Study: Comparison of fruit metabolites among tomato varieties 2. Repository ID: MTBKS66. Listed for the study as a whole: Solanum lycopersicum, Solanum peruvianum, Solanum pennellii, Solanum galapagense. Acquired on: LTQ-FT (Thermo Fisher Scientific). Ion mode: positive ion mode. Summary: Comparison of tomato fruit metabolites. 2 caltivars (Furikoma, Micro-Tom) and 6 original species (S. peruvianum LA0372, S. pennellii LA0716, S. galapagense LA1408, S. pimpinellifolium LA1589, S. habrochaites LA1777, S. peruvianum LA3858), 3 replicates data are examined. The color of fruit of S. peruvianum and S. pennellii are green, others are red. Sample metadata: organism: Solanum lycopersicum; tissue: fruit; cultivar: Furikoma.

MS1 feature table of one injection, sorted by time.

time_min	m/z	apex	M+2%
47.17	470.359	1.0e4	-
47.17	469.347	7.5e3	-
47.17	377.047	7.4e3	-
47.17	1253.541	6.9e3	-
47.17	236.179	5.0e3	-
47.20	1101.663	5.7e3	-
47.22	673.483	7.8e3	-
47.22	744.557	6.7e3	-
47.25	1366.872	1.5e4	-
47.27	1118.688	6.1e3	-
47.30	512.419	6.5e3	-
47.32	810.939	5.9e3	-
47.32	610.191	5.0e3	-
47.37	740.542	1.4e4	-
47.37	818.417	1.1e4	-
47.37	378.020	7.3e3	-
47.37	759.606	6.1e3	-
47.40	1364.837	1.6e4	-
47.40	756.574	1.4e4	-
47.40	382.030	1.4e4	-
47.40	610.263	5.1e3	-
47.40	716.468	4.6e3	-
47.42	726.362	8.3e3	-
47.42	376.023	5.8e3	-
47.42	239.212	4.4e3	-
47.50	740.508	2.6e4	-
47.50	716.540	2.3e4	-
47.50	381.036	2.1e4	-
47.50	379.035	1.4e4	-
47.50	1070.862	1.1e4	-
47.50	810.438	7.8e3	-
47.50	379.044	6.9e3	-
47.57	698.489	7.2e3	-
47.57	761.583	6.2e3	-
47.60	309.999	2.0e4	-
47.60	717.544	1.4e4	-
47.60	610.298	1.0e4	-
47.60	898.635	9.9e3	-
47.60	811.401	6.7e3	-
47.60	382.025	4.6e3	-
47.65	740.508	2.9e4	-
47.65	1365.841	1.4e4	-
47.65	1139.617	9.0e3	-
47.67	1103.710	1.0e4	-
47.67	759.592	9.8e3	-
47.67	1101.661	7.5e3	-
47.67	757.579	5.8e3	-
47.72	759.549	1.3e4	-
47.72	716.551	1.1e4	-
47.72	377.047	8.1e3	-
47.72	380.043	7.1e3	-
47.75	308.001	2.4e4	-
47.77	872.585	8.8e3	-
47.80	266.233	1.5e4	-
47.80	757.527	7.1e3	-
47.82	382.030	1.1e4	-
47.82	609.313	6.6e3	-
47.82	742.517	5.0e3	-
47.95	308.001	2.1e4	-
47.95	610.261	6.0e3	-
47.97	740.509	2.2e4	-
47.97	540.604	1.3e4	-
47.97	609.240	6.8e3	-
48.00	740.554	6.1e3	-
48.00	750.524	6.0e3	-
48.03	376.050	5.7e3	-
48.05	540.939	9.7e3	-
48.05	818.417	9.1e3	-
48.05	746.567	7.4e3	-
48.05	702.542	7.0e3	-
48.08	540.623	5.2e3	-
48.13	308.001	1.9e4	-
48.13	1367.875	1.0e4	-
48.13	311.996	8.5e3	-
48.13	376.023	5.5e3	-
48.13	756.586	4.4e3	-
48.13	740.637	4.2e3	-
48.15	742.534	1.7e4	-
48.18	726.363	9.4e3	-
48.18	541.618	6.4e3	-
48.20	1364.847	1.1e4	-
48.20	540.939	7.9e3	-
48.20	377.047	6.9e3	-
48.20	307.998	4.1e3	-
48.23	810.386	7.9e3	-
48.23	610.305	4.4e3	-
48.25	1272.741	1.4e4	-
48.25	898.636	1.2e4	-
48.25	658.513	1.1e4	-
48.25	610.297	1.1e4	-
48.28	1123.722	6.2e3	-
48.33	1159.758	1.0e4	-
48.36	1101.662	8.2e3	-
48.36	750.525	7.9e3	-
48.38	382.030	1.3e4	-
48.38	756.573	1.2e4	-
48.38	611.276	7.4e3	-
48.41	756.527	1.3e4	-
48.41	897.633	1.3e4	-
48.41	235.176	9.3e3	-
